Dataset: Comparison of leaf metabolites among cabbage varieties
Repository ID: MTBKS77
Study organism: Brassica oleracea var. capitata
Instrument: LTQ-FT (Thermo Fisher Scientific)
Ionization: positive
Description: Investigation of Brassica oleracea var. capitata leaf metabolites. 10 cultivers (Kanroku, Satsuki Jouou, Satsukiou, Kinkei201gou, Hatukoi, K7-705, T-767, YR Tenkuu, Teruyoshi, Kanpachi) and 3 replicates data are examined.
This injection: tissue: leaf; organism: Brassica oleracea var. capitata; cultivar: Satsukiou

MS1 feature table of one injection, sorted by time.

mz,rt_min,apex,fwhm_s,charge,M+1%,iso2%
540.946,22.49,5.1e4,162,-,-,-
496.131,22.69,2.8e5,10,1,25,-
236.184,22.72,6.8e4,21,-,-,-
235.180,22.83,3.3e5,12,-,-,-
323.123,22.92,4.2e5,13,1,22,-
306.097,22.92,3.9e5,13,1,18,-
323.121,22.92,8.5e4,13,-,-,-
611.187,22.92,7.4e4,11,1,38,-
323.117,22.92,5.9e4,13,1,13,-
394.112,22.92,5.4e4,8,-,-,-
628.213,22.95,1.8e5,11,1,30,-
914.371,22.95,9.8e4,13,1,44,14
306.095,22.95,8.0e4,14,1,13,-
411.139,22.95,6.3e4,11,-,-,-
306.091,22.95,5.6e4,13,-,-,-
469.353,23.10,6.1e4,76,-,-,-
531.170,23.30,1.7e6,10,1,25,3
772.266,23.30,6.7e5,12,1,36,10
772.227,23.30,1.1e5,12,1,33,-
1061.334,23.30,1.0e5,8,-,-,-
772.250,23.30,8.6e4,12,1,43,-
235.180,23.36,3.4e5,34,-,-,-
353.134,23.39,6.5e4,10,-,-,-
475.181,23.60,5.7e4,8,-,-,-
501.160,23.63,7.7e5,8,1,21,-
742.255,23.63,5.3e5,10,1,34,7
742.219,23.63,6.9e4,10,1,32,-
235.180,23.66,3.5e5,27,1,24,-
378.025,23.77,6.3e4,406,-,-,-
380.032,23.81,1.5e5,244,-,-,-
469.353,23.81,5.7e4,61,1,49,-
712.244,23.87,6.5e4,10,1,47,-
366.175,23.93,6.3e4,7,-,-,-
235.180,24.04,3.5e5,25,-,-,-
531.170,24.07,9.8e4,10,1,24,-
772.266,24.07,6.6e4,10,1,39,-
457.206,24.22,1.1e5,11,1,25,-
377.041,24.22,9.5e4,245,-,-,-
540.946,24.28,5.7e4,53,-,-,-
379.038,24.31,7.0e4,129,-,-,-
235.180,24.41,3.4e5,27,-,-,-
236.184,24.58,5.5e4,12,-,-,-
459.222,24.64,7.8e4,9,-,-,-
236.184,24.64,7.6e4,47,-,-,-
469.353,24.85,8.3e4,119,1,44,-
266.232,24.85,5.6e4,144,-,-,-
235.180,24.88,3.4e5,23,-,-,-
235.180,25.06,3.6e5,33,-,-,-
737.229,25.20,8.6e5,9,1,44,11
978.323,25.20,2.4e5,11,1,56,19
737.193,25.20,1.2e5,9,1,42,-
619.276,25.39,1.0e5,11,1,31,-
707.218,25.51,6.0e5,11,1,38,7
707.186,25.51,7.9e4,11,1,30,-
948.314,25.55,2.0e5,11,1,43,-
737.228,25.58,1.1e5,17,1,40,-
235.180,25.73,3.6e5,8,-,-,-
377.041,25.76,9.0e4,125,-,-,-
235.180,25.87,3.7e5,25,-,-,-
707.217,25.91,9.8e4,11,1,43,-
236.184,26.04,7.7e4,85,-,-,-
235.180,26.28,3.5e5,9,-,-,-
235.180,26.39,3.7e5,12,1,20,-
236.184,26.60,7.9e4,25,-,-,-
737.228,26.66,6.9e4,10,-,-,-
469.353,26.66,5.4e4,22,-,-,-
540.946,26.70,6.0e4,44,-,-,-
235.180,26.73,3.7e5,18,-,-,-
235.180,27.12,3.8e5,33,1,21,-
609.269,27.30,5.9e4,900,-,-,-
469.353,27.36,5.4e4,42,-,-,-
235.180,27.43,3.6e5,16,-,-,-
469.353,27.49,6.7e4,58,-,-,-
236.184,27.63,7.4e4,14,-,-,-
379.038,27.67,7.5e4,215,-,-,-
236.184,27.78,8.3e4,35,-,-,-
236.184,27.97,8.7e4,16,-,-,-
235.180,28.12,3.9e5,58,-,-,-
236.184,28.22,9.0e4,54,-,-,-
235.180,28.78,4.0e5,18,-,-,-
469.353,28.88,5.5e4,10,-,-,-
469.353,29.12,5.5e4,23,-,-,-
235.180,29.30,3.8e5,43,1,22,-
236.184,29.67,8.0e4,25,-,-,-
235.183,29.67,6.0e4,9,-,-,-
469.353,29.67,5.9e4,110,-,-,-
235.180,29.81,3.9e5,23,-,-,-
235.180,30.36,3.9e5,18,1,25,-
609.256,30.39,8.8e4,1533,-,-,-
380.032,30.44,1.7e5,464,-,-,-
236.184,30.63,8.5e4,20,-,-,-
235.180,30.74,4.0e5,32,-,-,-
378.039,30.74,5.3e4,114,-,-,-
235.180,31.19,3.9e5,14,-,-,-
469.353,31.22,6.0e4,8,-,-,-
469.353,31.39,6.3e4,20,-,-,-
235.180,31.43,4.1e5,23,1,21,-
810.415,31.46,2.4e5,1740,-,-,-
811.418,31.78,1.0e5,1571,-,-,-
377.041,31.81,1.1e5,354,-,-,-
235.180,32.06,3.9e5,11,-,-,-
931.429,32.16,5.3e4,8,1,43,-
926.468,32.16,5.1e4,8,1,61,-
810.917,32.44,2.1e5,1555,-,-,-
378.039,32.44,5.2e4,70,-,-,-
236.184,32.47,8.8e4,44,-,-,-
235.180,32.57,4.1e5,17,-,-,-
266.232,32.76,5.1e4,74,-,-,-
236.184,32.85,8.4e4,19,-,-,-
380.032,32.88,1.6e5,15,1,19,16
469.353,33.14,7.9e4,108,1,47,-
377.041,33.17,9.9e4,40,-,-,-
378.039,33.51,5.2e4,54,-,-,-
610.283,33.70,2.0e5,1849,-,-,-
236.184,33.70,9.4e4,56,-,-,-
316.284,33.79,1.7e5,9,1,16,-
726.359,33.85,1.3e5,265,-,-,-
235.180,33.94,4.3e5,75,1,21,-
1118.721,34.01,2.4e5,814,-,-,-
1120.727,34.04,6.1e4,726,-,-,-
236.184,34.07,1.0e5,23,-,-,-
469.353,34.07,9.6e4,101,-,-,-
380.032,34.45,1.7e5,96,1,21,-
235.180,34.48,4.2e5,32,1,21,-
378.040,34.48,5.1e4,9,-,-,-
727.363,34.61,5.5e4,224,-,-,-
380.032,34.67,1.7e5,39,1,21,-
236.184,34.67,9.3e4,11,-,-,-
376.042,34.83,5.2e4,84,-,-,-
378.040,34.89,5.4e4,35,-,-,-
235.180,34.92,4.4e5,18,1,18,-
318.300,35.01,2.4e5,9,1,13,-
235.180,35.25,4.3e5,20,-,-,-
469.353,35.25,7.8e4,32,-,-,-
380.032,35.57,1.8e5,41,1,22,15
540.946,35.60,8.1e4,476,-,-,-
235.180,35.63,4.6e5,28,1,21,2
376.043,35.85,5.7e4,19,-,-,-
694.401,35.94,1.1e5,10,1,37,-
677.374,35.94,1.1e5,12,1,40,-
378.035,35.98,5.9e5,1003,-,-,-
235.180,35.98,4.6e5,19,-,-,-
377.041,35.98,1.1e5,188,-,-,-
379.038,36.14,8.4e4,470,-,-,-
378.035,36.33,5.8e5,76,-,-,-
236.184,36.36,1.0e5,69,-,-,-
404.206,36.39,1.7e5,5,-,-,-
266.230,36.42,5.7e4,23,-,-,-
404.206,36.45,2.6e5,7,-,-,-
266.232,36.45,2.5e5,23,1,15,-
387.180,36.45,2.4e5,10,1,20,-
790.379,36.45,1.0e5,10,1,49,-
762.211,36.45,8.4e4,12,1,28,62
249.206,36.47,8.3e4,19,1,15,-
995.453,36.47,6.0e4,14,1,66,-
504.259,36.53,8.6e4,17,-,-,-
639.258,36.55,7.5e4,10,-,-,-
253.084,36.64,1.8e6,15,1,14,5
726.360,36.64,1.7e5,232,1,40,-
253.086,36.66,7.4e6,13,1,15,1
505.164,36.66,1.8e6,10,1,36,4
253.081,36.66,1.2e6,13,1,21,5
254.085,36.66,1.6e5,13,1,9,-
376.034,36.66,1.4e5,1641,-,-,-
294.112,36.66,7.2e4,12,-,-,-
861.359,36.69,5.9e4,13,1,77,-
266.232,36.75,7.5e4,60,-,-,-
235.180,36.77,4.2e5,10,-,-,-
518.324,36.91,7.7e4,12,-,-,-
235.180,36.94,4.5e5,15,1,21,-
1120.729,37.17,6.3e4,605,-,-,-
469.353,37.23,7.5e4,396,-,-,-
253.086,37.26,9.1e4,31,-,-,-
235.180,37.34,4.7e5,28,1,21,-
380.032,37.46,1.8e5,12,-,-,-
518.324,37.51,1.0e5,10,-,-,-
235.180,37.72,4.5e5,14,-,-,-
253.086,37.72,6.6e4,15,-,-,-
236.184,37.81,1.0e5,32,-,-,-
378.040,37.81,6.0e4,16,-,-,-
235.180,37.93,4.5e5,15,-,-,-
379.038,37.93,9.0e4,140,-,-,-
376.042,37.97,5.5e4,119,-,-,-
380.032,38.03,1.7e5,9,-,-,-
236.184,38.03,1.1e5,19,-,-,-
253.086,38.03,5.6e4,39,-,-,-
266.232,38.03,5.1e4,13,-,-,-
380.032,38.15,1.8e5,19,-,-,-
235.180,38.24,4.7e5,15,1,15,-
236.184,38.40,1.1e5,24,-,-,-
236.184,38.59,1.0e5,10,-,-,-
540.612,38.65,1.1e5,643,-,-,-
236.184,38.78,1.0e5,15,-,-,-
380.032,38.85,1.8e5,31,-,-,-
378.035,38.94,6.2e5,106,-,-,-
235.180,39.14,5.1e5,60,-,-,-
1119.726,39.17,1.7e5,858,-,-,-
379.038,39.20,8.9e4,44,-,-,-
236.184,39.30,1.0e5,10,-,-,-
377.041,39.37,1.2e5,189,-,-,-
235.180,39.53,5.0e5,18,-,-,-
338.341,39.63,7.9e4,39,-,-,-
378.035,39.92,6.4e5,70,1,14,30
235.180,39.92,4.9e5,20,1,22,-
338.341,40.02,8.1e4,27,-,-,-
236.184,40.05,1.2e5,19,-,-,-
380.032,40.12,1.9e5,15,1,17,-
378.035,40.41,6.6e5,13,-,-,-
380.032,40.43,1.8e5,20,1,21,17
236.184,40.43,1.1e5,10,-,-,-
432.238,40.46,4.1e5,14,1,22,-
532.290,40.46,1.5e5,18,1,34,-
1023.485,40.46,7.5e4,14,1,57,-
415.211,40.49,3.5e5,12,1,13,-
790.242,40.49,1.4e5,12,1,41,77
846.443,40.49,1.1e5,10,1,52,17
235.180,40.64,5.2e5,35,1,25,-
664.491,40.64,6.5e4,193,-,-,-
236.184,40.76,1.2e5,22,-,-,-
378.035,40.82,6.5e5,31,-,-,-
236.184,40.86,9.2e4,7,-,-,-
599.409,40.88,7.2e4,13,1,35,-
380.032,40.95,2.0e5,31,-,-,-
235.180,41.04,5.2e5,28,-,-,-
540.946,41.10,8.7e4,403,-,-,-
236.184,41.13,1.2e5,16,-,-,-
338.341,41.19,1.2e5,103,-,-,-
454.293,41.25,8.3e4,9,1,36,-
378.035,41.28,6.7e5,24,1,14,-
778.539,41.28,2.8e5,154,1,53,-
236.184,41.28,1.1e5,17,-,-,-
378.035,41.44,6.3e5,9,1,2,30
235.180,41.47,5.3e5,31,1,21,-
378.035,41.56,6.7e5,24,-,-,-
496.340,41.80,1.2e5,11,1,20,-
380.032,41.84,2.0e5,24,-,-,-
338.342,41.93,7.6e4,45,1,34,-
810.399,42.02,5.9e4,191,-,-,-
378.035,42.05,6.9e5,15,-,-,-
380.032,42.05,2.0e5,11,1,21,19
377.041,42.05,1.3e5,129,-,-,-
707.464,42.05,1.1e5,450,-,-,-
235.180,42.08,5.4e5,32,1,20,-
380.032,42.24,1.9e5,15,-,-,-
236.184,42.27,1.2e5,21,1,8,-
235.180,42.43,5.2e5,27,-,-,-
380.032,42.43,2.0e5,15,-,-,-
583.414,42.49,5.6e4,23,1,36,-
378.035,42.52,6.7e5,17,-,-,-
378.035,42.68,6.6e5,21,-,-,-
236.184,42.68,1.1e5,15,-,-,-
380.032,42.81,2.0e5,19,-,-,-
686.484,42.81,6.2e4,563,-,-,-
236.184,42.91,1.1e5,8,-,-,-
702.507,42.91,6.0e4,632,-,-,-
380.032,42.97,1.9e5,8,-,-,-
236.184,42.97,1.2e5,35,-,-,-
378.035,43.07,6.3e5,19,-,-,-
709.480,43.29,1.6e5,611,1,35,-
235.180,43.36,5.2e5,31,1,24,-
378.035,43.39,6.8e5,24,1,2,-
380.032,43.49,2.1e5,68,-,-,-
685.480,43.65,1.8e5,581,-,-,-
378.035,43.75,6.3e5,10,-,-,-
235.180,43.75,5.5e5,29,-,-,-
711.496,43.75,6.8e4,574,-,-,-
833.518,43.75,6.0e4,352,-,-,-
378.035,43.94,6.7e5,16,-,-,-
377.041,43.94,1.3e5,27,-,-,-
378.035,44.20,6.5e5,10,-,-,-
235.180,44.20,5.7e5,8,-,-,-
378.035,44.33,7.1e5,8,-,-,-
380.032,44.33,2.0e5,11,-,-,-
236.184,44.33,1.2e5,12,-,-,-
775.536,44.36,9.3e4,64,-,-,-
378.035,44.46,6.8e5,8,1,15,4
613.483,44.49,2.9e5,67,-,-,-
954.616,44.49,2.7e5,71,1,61,-
614.486,44.59,8.8e4,65,-,-,-
937.590,44.59,5.9e4,65,-,-,-
376.038,44.68,8.0e5,1651,1,18,89
380.032,44.72,2.3e5,37,-,-,-
235.180,44.78,5.6e5,44,1,21,-
236.184,44.84,1.2e5,71,1,6,-
236.184,45.10,1.2e5,25,-,-,-
726.507,45.10,8.5e4,537,1,37,-
378.035,45.27,7.6e5,29,-,-,-
235.180,45.27,5.8e5,10,1,4,1
716.568,45.27,9.9e4,79,-,-,-
235.180,45.40,5.6e5,13,1,5,-
379.038,45.55,9.5e4,34,-,-,-
235.180,45.62,5.8e5,26,1,22,-
380.032,45.62,2.1e5,69,1,21,14
377.041,45.62,1.2e5,17,-,-,-
378.035,45.80,7.2e5,13,1,13,-
378.035,45.93,6.6e5,9,-,-,-
377.041,45.96,1.3e5,36,-,-,-
236.184,45.96,1.3e5,19,-,-,-
540.947,46.09,6.9e4,193,-,-,-
235.180,46.12,5.5e5,15,-,-,-
378.035,46.21,7.1e5,13,-,-,-
756.555,46.21,6.2e4,148,-,-,-
235.180,46.34,5.7e5,8,1,21,-
379.038,46.34,9.5e4,19,-,-,-
378.035,46.47,7.3e5,23,-,-,-
235.180,46.47,5.7e5,8,-,-,-
380.032,46.47,2.1e5,28,-,-,-
236.184,46.56,1.1e5,9,-,-,-
380.032,46.69,2.1e5,13,-,-,-
236.184,46.69,1.1e5,11,-,-,-
378.035,46.72,6.8e5,17,-,-,-
377.041,46.81,1.2e5,34,-,-,-
236.184,46.85,1.3e5,27,1,6,-
377.041,46.94,1.3e5,30,-,-,-
378.035,46.97,6.8e5,23,1,15,-
235.180,46.97,5.7e5,19,-,-,-
235.180,47.32,5.6e5,11,-,-,-
379.038,47.39,9.9e4,25,1,23,-
236.184,47.51,1.3e5,53,-,-,-
378.035,47.61,7.1e5,21,-,-,-
380.032,47.61,2.1e5,51,1,19,16
380.032,47.73,2.1e5,15,-,-,-
554.176,47.76,5.3e4,330,-,-,-
377.041,47.83,1.4e5,45,-,-,-
235.180,47.89,5.7e5,9,1,22,-
380.032,48.05,2.1e5,23,1,21,15
419.315,48.08,5.2e4,15,-,-,-
235.180,48.11,6.0e5,36,-,-,-
378.035,48.14,7.2e5,34,1,15,-
377.041,48.20,1.4e5,9,-,-,-
236.184,48.20,1.3e5,13,-,-,-
378.035,48.36,7.1e5,13,-,-,-
716.567,48.36,3.1e5,52,1,36,9
380.032,48.36,2.2e5,11,-,-,-
236.184,48.55,1.0e5,13,-,-,-
380.032,48.58,2.2e5,9,1,21,-
380.032,48.83,2.1e5,16,-,-,-
380.032,49.01,2.1e5,7,1,19,16
378.035,49.15,7.3e5,9,-,-,-
380.032,49.15,2.3e5,21,-,-,-
235.180,49.18,5.9e5,28,1,20,-
236.184,49.21,1.3e5,32,-,-,-
379.038,49.26,1.1e5,52,-,-,-
235.180,49.47,6.1e5,15,-,-,-
378.035,49.50,7.6e5,11,-,-,-
766.538,49.57,6.4e4,36,-,-,-
236.184,49.60,1.2e5,9,-,-,-
1355.780,49.60,5.0e4,36,1,93,41
585.451,49.66,4.5e5,31,-,-,-
380.032,49.66,2.3e5,19,-,-,-
377.041,49.66,1.5e5,85,-,-,-
586.455,49.75,1.6e5,31,1,29,-
747.505,49.75,1.5e5,33,1,54,17
769.487,49.78,7.8e4,38,1,55,-
764.492,49.78,5.3e4,38,1,60,21
764.531,49.84,3.7e5,36,1,56,3
377.041,49.90,1.4e5,20,-,-,-
378.035,49.93,7.7e5,27,1,15,30
236.184,49.93,1.2e5,12,-,-,-
235.178,49.99,1.3e5,43,-,-,-
235.180,50.05,6.0e5,14,-,-,-
380.032,50.05,2.2e5,7,-,-,-
235.180,50.14,6.1e5,11,1,23,-
378.035,50.16,7.9e5,16,-,-,-
377.041,50.31,1.6e5,21,-,-,-
378.035,50.40,8.4e5,29,-,-,-
235.180,50.40,6.2e5,20,-,-,-
780.555,50.40,2.8e5,81,1,51,13
381.035,50.40,5.4e4,29,-,-,-
732.562,50.43,7.9e5,31,1,41,8
732.529,50.49,9.5e4,29,1,34,-
780.516,50.49,5.7e4,59,1,51,-
379.038,50.76,1.1e5,32,-,-,-
379.038,50.88,1.2e5,7,-,-,-
380.032,50.93,2.5e5,58,1,21,-
378.035,50.96,8.7e5,17,-,-,-
235.180,50.96,6.7e5,31,1,20,1
236.184,51.04,1.3e5,8,-,-,-
380.032,51.13,2.5e5,7,-,-,-
378.035,51.16,8.0e5,8,-,-,-
236.184,51.30,1.3e5,11,-,-,-
628.195,51.33,5.8e4,371,-,-,-
732.562,51.36,5.6e5,30,1,39,8
732.530,51.40,5.6e4,30,1,33,10
378.035,51.43,9.3e5,18,1,14,-
1100.714,51.51,5.4e4,22,-,-,-
235.180,51.63,7.0e5,23,1,3,-
391.284,51.66,5.3e4,8,-,-,-
236.184,51.72,1.8e5,84,-,-,-
377.041,51.72,1.7e5,84,1,6,77
378.035,51.74,9.6e5,15,1,13,28
391.284,51.88,1.0e5,7,1,37,-
308.000,51.88,5.1e4,20,-,-,-
376.038,52.02,1.1e6,502,1,15,88
380.032,52.02,2.7e5,25,-,-,-
842.673,52.02,1.6e5,66,-,-,-
956.631,52.05,9.0e4,27,1,55,19
235.180,52.19,6.8e5,14,1,2,-
378.035,52.22,8.1e5,15,1,15,-
236.184,52.22,1.2e5,7,-,-,-
